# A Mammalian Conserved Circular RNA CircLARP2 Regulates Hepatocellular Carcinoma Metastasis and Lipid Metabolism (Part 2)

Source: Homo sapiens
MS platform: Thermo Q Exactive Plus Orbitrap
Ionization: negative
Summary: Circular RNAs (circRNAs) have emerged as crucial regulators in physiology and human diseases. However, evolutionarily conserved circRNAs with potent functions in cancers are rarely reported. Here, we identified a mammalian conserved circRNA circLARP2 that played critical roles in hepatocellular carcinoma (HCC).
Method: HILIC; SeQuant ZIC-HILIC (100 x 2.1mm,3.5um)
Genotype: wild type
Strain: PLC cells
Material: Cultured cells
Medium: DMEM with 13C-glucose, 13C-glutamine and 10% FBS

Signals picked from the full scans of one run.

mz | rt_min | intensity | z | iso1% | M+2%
856.510 | 8.91 | 2.3e5 | 1 | 60 | 32
198.931 | 8.91 | 1.6e5 | - | - | -
316.948 | 8.91 | 5.1e5 | 1 | 6 | -
118.030 | 8.91 | 2.2e5 | - | - | -
384.935 | 8.91 | 1.9e5 | - | - | -
248.960 | 8.92 | 9.7e5 | - | - | -
180.973 | 8.92 | 5.3e5 | 1 | 5 | -
131.944 | 8.92 | 3.5e5 | 1 | 9 | -
855.587 | 8.94 | 9.5e5 | 1 | 48 | 43
852.577 | 8.94 | 6.2e5 | 1 | 56 | 40
751.531 | 8.95 | 1.8e5 | 1 | 37 | -
791.534 | 8.95 | 1.1e6 | 1 | 46 | 35
723.507 | 8.95 | 9.7e5 | 1 | 39 | 17
765.519 | 8.95 | 7.6e5 | - | - | -
749.522 | 8.95 | 5.8e5 | 1 | 39 | -
777.558 | 8.95 | 3.9e5 | 1 | 57 | -
775.552 | 8.95 | 3.8e5 | - | - | -
733.542 | 8.95 | 3.7e5 | 1 | 46 | 96
835.593 | 8.95 | 3.6e5 | - | - | -
670.482 | 8.95 | 2.9e5 | 1 | 39 | 16
834.591 | 8.95 | 2.9e5 | - | - | -
844.621 | 8.95 | 2.8e5 | - | - | -
774.549 | 8.95 | 2.7e5 | - | - | -
773.545 | 8.95 | 2.6e5 | - | - | -
731.533 | 8.95 | 2.5e5 | 1 | 69 | -
737.555 | 8.95 | 2.3e5 | 1 | 30 | 30
833.585 | 8.95 | 1.7e5 | - | - | -
709.500 | 8.96 | 2.3e5 | - | - | -
767.529 | 8.96 | 2.3e5 | 1 | 55 | -
843.618 | 8.97 | 9.8e5 | - | - | -
838.601 | 8.97 | 9.5e5 | - | - | -
837.598 | 8.97 | 9.2e5 | - | - | -
836.595 | 8.97 | 7.2e5 | - | - | -
726.509 | 8.97 | 6.0e5 | 1 | 42 | 23
708.497 | 8.97 | 5.7e5 | - | - | -
283.264 | 8.97 | 4.1e5 | 1 | 22 | -
255.233 | 8.97 | 3.3e5 | 1 | 19 | -
845.625 | 8.97 | 3.1e5 | 1 | 21 | -
760.559 | 8.97 | 3.1e5 | 1 | 47 | -
700.493 | 8.97 | 2.9e5 | 1 | 43 | 20
703.503 | 8.97 | 2.6e5 | 1 | 36 | 19
766.577 | 8.97 | 2.2e5 | - | - | -
686.477 | 8.97 | 2.1e5 | 1 | 45 | 15
696.497 | 8.97 | 2.1e5 | 1 | 35 | -
861.551 | 8.97 | 1.9e5 | 1 | 44 | 20
552.331 | 8.97 | 1.8e5 | - | - | -
738.509 | 8.97 | 1.1e6 | 1 | 51 | 27
181.054 | 8.97 | 9.5e5 | 1 | 7 | 4
712.493 | 8.97 | 8.0e5 | 1 | 43 | 19
116.921 | 8.97 | 7.6e5 | - | - | -
102.932 | 8.97 | 6.7e5 | 1 | 3 | 3
741.519 | 8.97 | 6.3e5 | 1 | 47 | 31
131.944 | 8.97 | 4.0e5 | - | - | -
729.520 | 8.97 | 4.0e5 | 1 | 57 | -
715.503 | 8.97 | 3.6e5 | 1 | 47 | 32
159.975 | 8.97 | 3.4e5 | - | - | -
351.252 | 8.97 | 3.1e5 | 1 | 23 | -
323.220 | 8.97 | 2.8e5 | 1 | 21 | -
197.049 | 8.97 | 2.4e5 | 1 | 9 | -
195.033 | 8.97 | 2.3e5 | - | - | -
814.565 | 8.97 | 2.0e5 | 1 | 49 | 25
834.564 | 8.97 | 2.0e5 | - | - | -
485.273 | 8.97 | 1.6e5 | - | - | -
519.405 | 8.99 | 4.6e5 | 1 | 31 | -
805.571 | 8.99 | 6.3e5 | 1 | 55 | 57
813.598 | 8.99 | 1.6e5 | - | - | -
802.561 | 9.00 | 4.2e5 | 1 | 53 | 48
815.604 | 9.00 | 3.0e5 | 1 | 65 | 96
819.618 | 9.00 | 2.6e5 | 1 | 45 | 58
814.601 | 9.00 | 1.7e5 | - | - | -
784.572 | 9.00 | 1.7e5 | - | - | -
789.589 | 9.00 | 5.8e5 | 1 | 62 | 92
779.555 | 9.00 | 4.7e5 | 1 | 49 | 30
787.582 | 9.00 | 4.0e5 | - | - | -
788.585 | 9.00 | 3.9e5 | - | - | -
793.602 | 9.00 | 3.4e5 | 1 | 44 | 55
786.579 | 9.00 | 2.9e5 | - | - | -
785.575 | 9.00 | 2.0e5 | - | - | -
799.622 | 9.00 | 1.9e5 | 1 | 73 | 110
803.636 | 9.01 | 2.0e5 | 1 | 50 | 67
769.541 | 9.05 | 3.0e5 | 1 | 37 | 17
751.553 | 9.06 | 3.5e5 | 1 | 71 | 99
750.550 | 9.06 | 2.6e5 | - | - | -
749.546 | 9.06 | 2.6e5 | - | - | -
755.566 | 9.06 | 2.2e5 | 1 | 33 | 31
748.543 | 9.06 | 1.9e5 | - | - | -
767.534 | 9.07 | 8.5e5 | 1 | 48 | -
741.519 | 9.07 | 7.6e5 | 1 | 49 | 22
776.544 | 9.07 | 4.3e5 | - | - | -
817.611 | 9.08 | 3.5e5 | 1 | 46 | 68
815.604 | 9.08 | 3.1e5 | - | - | -
831.587 | 9.08 | 2.6e5 | 1 | 43 | 38
813.598 | 9.08 | 2.4e5 | - | - | -
814.601 | 9.08 | 2.2e5 | - | - | -
802.561 | 9.09 | 3.5e5 | 1 | 55 | -
816.608 | 9.09 | 2.4e5 | - | - | -
812.595 | 9.09 | 1.7e5 | - | - | -
749.522 | 9.10 | 4.6e5 | 1 | 42 | 12
772.528 | 9.10 | 4.1e5 | 1 | 50 | 18
761.564 | 9.10 | 2.5e5 | 1 | 39 | 61
759.557 | 9.10 | 2.3e5 | 1 | 62 | -
775.537 | 9.10 | 1.9e5 | - | - | -
757.549 | 9.10 | 1.7e5 | 1 | 75 | -
759.606 | 9.12 | 4.6e5 | 1 | 44 | 71
757.600 | 9.12 | 4.1e5 | 1 | 49 | -
755.593 | 9.12 | 2.9e5 | 1 | 54 | -
717.519 | 9.13 | 6.2e5 | 1 | 48 | 33
726.549 | 9.13 | 2.4e5 | - | - | -
700.533 | 9.13 | 2.3e5 | - | - | -
716.515 | 9.13 | 2.2e5 | - | - | -
724.542 | 9.13 | 1.8e5 | - | - | -
731.565 | 9.13 | 1.8e5 | 1 | 44 | 51
568.495 | 9.13 | 1.7e5 | 1 | 45 | 9
691.503 | 9.14 | 3.1e5 | 1 | 55 | 24
728.556 | 9.14 | 2.0e5 | - | - | -
698.526 | 9.14 | 1.8e5 | - | - | -
810.566 | 9.15 | 5.3e5 | 1 | 49 | 14
703.543 | 9.15 | 2.5e5 | 1 | 51 | 65
701.537 | 9.15 | 2.4e5 | - | - | -
702.540 | 9.15 | 2.0e5 | - | - | -
688.493 | 9.15 | 6.2e5 | 1 | 44 | 18
699.530 | 9.15 | 1.8e5 | - | - | -
857.603 | 9.17 | 1.7e5 | 1 | 54 | 55
831.587 | 9.18 | 4.7e5 | 1 | 52 | 35
828.577 | 9.18 | 3.6e5 | 1 | 55 | 31
841.620 | 9.18 | 3.1e5 | 1 | 79 | 103
845.633 | 9.18 | 2.5e5 | 1 | 38 | 37
839.615 | 9.18 | 2.1e5 | - | - | -
840.617 | 9.18 | 2.0e5 | - | - | -
743.534 | 9.19 | 8.7e5 | 1 | 44 | 32
714.508 | 9.20 | 1.1e6 | 1 | 48 | -
112.986 | 9.20 | 7.3e5 | - | - | -
729.559 | 9.20 | 2.7e5 | - | - | -
727.553 | 9.20 | 2.6e5 | - | - | -
725.548 | 9.20 | 1.8e5 | - | - | -
790.538 | 9.21 | 3.7e5 | 1 | 47 | 24
760.551 | 9.22 | 6.0e5 | 1 | 47 | 12
838.598 | 9.22 | 3.3e5 | - | - | -
767.534 | 9.22 | 3.2e5 | 1 | 50 | 33
816.573 | 9.22 | 2.0e5 | 1 | 47 | 41
786.567 | 9.22 | 1.7e5 | - | - | -
819.586 | 9.22 | 3.0e5 | 1 | 52 | 45
751.539 | 9.24 | 1.0e6 | 1 | 42 | 34
793.572 | 9.25 | 3.7e5 | 1 | 48 | 29
803.604 | 9.25 | 2.9e5 | - | - | -
805.611 | 9.25 | 2.5e5 | 1 | 51 | 66
802.601 | 9.25 | 2.0e5 | - | - | -
790.562 | 9.26 | 3.0e5 | - | - | -
804.608 | 9.26 | 1.7e5 | - | - | -
735.557 | 9.27 | 7.4e5 | 1 | 55 | 100
731.543 | 9.27 | 3.0e5 | - | - | -
732.547 | 9.27 | 2.4e5 | - | - | -
801.598 | 9.27 | 2.4e5 | - | - | -
825.449 | 9.27 | 1.6e5 | 1 | 44 | 19
733.550 | 9.27 | 5.3e5 | 1 | 68 | -
739.570 | 9.27 | 4.8e5 | 1 | 31 | 33
822.439 | 9.27 | 4.7e5 | 1 | 59 | 22
134.895 | 9.27 | 1.9e5 | - | - | -
760.551 | 9.29 | 1.7e5 | 1 | 46 | -
786.566 | 9.29 | 4.3e5 | 1 | 53 | -
740.524 | 9.29 | 2.4e5 | 1 | 51 | 30
790.502 | 9.29 | 2.1e5 | 1 | 44 | 14
752.522 | 9.29 | 3.0e5 | 1 | 47 | 23
762.565 | 9.32 | 6.0e5 | 1 | 47 | 17
775.610 | 9.32 | 2.2e5 | 1 | 61 | -
779.623 | 9.32 | 1.6e5 | 1 | 38 | 47
765.576 | 9.32 | 2.9e5 | 1 | 48 | 21
367.358 | 9.33 | 1.1e6 | 1 | 26 | 20
793.549 | 9.33 | 4.8e5 | 1 | 53 | 48
777.616 | 9.33 | 2.3e5 | - | - | -
371.371 | 9.33 | 2.2e5 | 1 | 29 | -
373.378 | 9.33 | 2.0e5 | 1 | 21 | -
805.588 | 9.33 | 1.9e5 | 1 | 70 | -
804.585 | 9.33 | 1.9e5 | - | - | -
802.579 | 9.33 | 1.7e5 | - | - | -
749.582 | 9.34 | 4.1e5 | 1 | 44 | 13
112.986 | 9.36 | 8.5e5 | 1 | 3 | -
116.921 | 9.36 | 4.0e5 | 1 | 9 | -
101.934 | 9.36 | 1.0e6 | 1 | 6 | -
116.928 | 9.36 | 4.5e5 | - | - | -
102.932 | 9.36 | 3.1e5 | - | - | -
728.523 | 9.36 | 2.6e5 | 1 | 49 | 31
675.508 | 9.36 | 2.3e5 | 1 | 39 | 14
731.534 | 9.36 | 2.2e5 | - | - | -
812.582 | 9.36 | 2.1e5 | 1 | 46 | -
118.030 | 9.36 | 1.8e5 | - | - | -
814.596 | 9.36 | 1.6e5 | 1 | 60 | -
181.054 | 9.36 | 4.3e5 | 1 | 8 | -
702.506 | 9.37 | 1.9e5 | 1 | 46 | 27
788.582 | 9.38 | 3.4e5 | 1 | 51 | 17
791.592 | 9.38 | 2.9e5 | 1 | 38 | 18
572.482 | 9.38 | 1.8e5 | 1 | 38 | 27
590.537 | 9.38 | 9.9e5 | 1 | 54 | -
598.564 | 9.38 | 6.5e5 | 1 | 28 | -
588.531 | 9.38 | 4.6e5 | 1 | 59 | -
606.591 | 9.38 | 4.5e5 | 1 | 38 | -
604.584 | 9.38 | 4.1e5 | 1 | 52 | -
602.577 | 9.38 | 3.5e5 | 1 | 60 | -
608.598 | 9.38 | 3.1e5 | 1 | 37 | 49
536.505 | 9.38 | 2.1e5 | 1 | 37 | 15
